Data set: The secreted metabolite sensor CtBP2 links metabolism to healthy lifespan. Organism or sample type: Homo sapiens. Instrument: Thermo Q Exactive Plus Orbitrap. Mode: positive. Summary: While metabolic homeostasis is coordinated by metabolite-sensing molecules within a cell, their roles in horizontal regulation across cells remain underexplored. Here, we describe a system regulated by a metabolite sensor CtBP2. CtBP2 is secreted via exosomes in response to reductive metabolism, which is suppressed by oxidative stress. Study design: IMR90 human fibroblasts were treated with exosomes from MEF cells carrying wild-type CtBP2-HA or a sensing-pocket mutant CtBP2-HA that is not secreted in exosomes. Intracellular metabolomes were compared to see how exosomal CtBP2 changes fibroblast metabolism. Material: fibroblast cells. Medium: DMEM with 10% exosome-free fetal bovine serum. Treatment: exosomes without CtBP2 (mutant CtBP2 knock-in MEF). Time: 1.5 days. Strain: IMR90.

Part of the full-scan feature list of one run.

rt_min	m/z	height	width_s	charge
16.73	168.979	8.0e4	12	1
16.73	132.958	4.5e4	4	-
16.73	136.953	2.8e4	12	-
16.73	180.979	2.3e4	22	-
16.73	122.974	1.9e4	13	-
16.73	90.948	1.8e4	9	-
16.73	182.958	1.8e4	8	-
16.73	148.973	1.8e4	17	-
16.73	104.963	1.6e4	5	-
16.73	162.969	1.5e4	18	-
16.73	164.948	1.4e4	9	-
16.73	106.964	1.3e4	6	-
16.73	163.977	1.2e4	22	-
16.73	118.942	1.2e4	4	-
16.75	113.060	1.1e4	2	-
16.78	118.086	1.2e5	7	-
16.79	132.958	2.6e4	3	-
16.80	623.032	1.2e5	51	-
16.80	113.060	1.2e4	3	-
16.80	69.113	5.2e4	46	-
16.81	141.091	1.6e4	6	-
16.82	69.113	4.5e4	3	-
16.82	624.033	2.0e4	50	-
16.84	659.984	7.9e4	15	-
16.89	137.029	1.4e4	16	-
16.89	169.086	1.2e4	5	-
16.90	69.112	1.4e4	24	-
16.90	113.060	1.3e4	7	-
16.91	74.096	4.9e4	5	-
16.91	644.010	1.4e4	40	-
16.92	118.086	1.2e5	6	-
16.92	69.113	5.0e4	4	-
16.95	74.096	5.3e4	46	-
16.96	113.060	1.3e4	9	-
16.98	667.086	2.7e4	40	-
17.01	141.091	1.4e4	4	-
17.03	168.979	6.6e4	15	-
17.03	132.958	2.3e4	4	-
17.03	152.969	1.4e4	19	-
17.05	141.091	1.5e4	4	-
